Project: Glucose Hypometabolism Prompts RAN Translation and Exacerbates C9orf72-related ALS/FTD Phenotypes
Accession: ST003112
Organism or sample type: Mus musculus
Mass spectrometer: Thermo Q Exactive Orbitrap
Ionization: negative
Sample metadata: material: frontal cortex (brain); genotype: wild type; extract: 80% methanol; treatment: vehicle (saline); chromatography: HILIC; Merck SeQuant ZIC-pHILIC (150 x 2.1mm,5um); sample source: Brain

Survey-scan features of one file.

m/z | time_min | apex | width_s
565.047 | 13.13 | 3.5e6 | 14
112.986 | 13.13 | 4.4e5 | 111
130.087 | 13.15 | 6.4e5 | 268
88.004 | 13.17 | 5.5e5 | 45
115.004 | 13.21 | 1.7e7 | 18
71.014 | 13.21 | 8.1e5 | 20
314.965 | 13.24 | 9.4e5 | 20
236.988 | 13.28 | 6.2e5 | 22
275.088 | 13.30 | 3.3e6 | 10
89.024 | 13.34 | 6.2e6 | 6
89.024 | 13.38 | 6.3e6 | 26
259.022 | 13.41 | 4.9e6 | 12
96.969 | 13.43 | 2.3e6 | 9
337.000 | 13.43 | 5.0e5 | 12
611.144 | 13.51 | 6.5e5 | 14
135.030 | 13.54 | 5.0e6 | 30
207.014 | 13.54 | 1.9e6 | 20
247.057 | 13.60 | 5.8e5 | 11
184.985 | 13.62 | 4.3e5 | 20
89.024 | 13.69 | 5.6e6 | 9
155.002 | 13.71 | 1.5e6 | 12
174.947 | 13.71 | 6.7e5 | 36
252.924 | 13.71 | 5.4e5 | 28
236.023 | 13.80 | 2.1e6 | 10
89.024 | 13.89 | 5.2e6 | 5
88.004 | 13.93 | 5.6e5 | 8
303.083 | 13.99 | 2.0e7 | 16
607.174 | 13.99 | 4.0e6 | 13
401.060 | 13.99 | 3.7e6 | 18
285.073 | 14.01 | 3.9e6 | 16
155.002 | 14.01 | 1.6e6 | 13
205.035 | 14.03 | 1.4e6 | 31
353.004 | 14.07 | 1.1e6 | 13
119.035 | 14.16 | 5.6e6 | 338
155.002 | 14.16 | 1.5e6 | 16
261.072 | 14.16 | 7.3e5 | 12
87.009 | 14.16 | 4.2e5 | 43
89.024 | 14.18 | 5.4e6 | 17
289.068 | 14.22 | 1.4e6 | 10
247.057 | 14.22 | 9.1e5 | 10
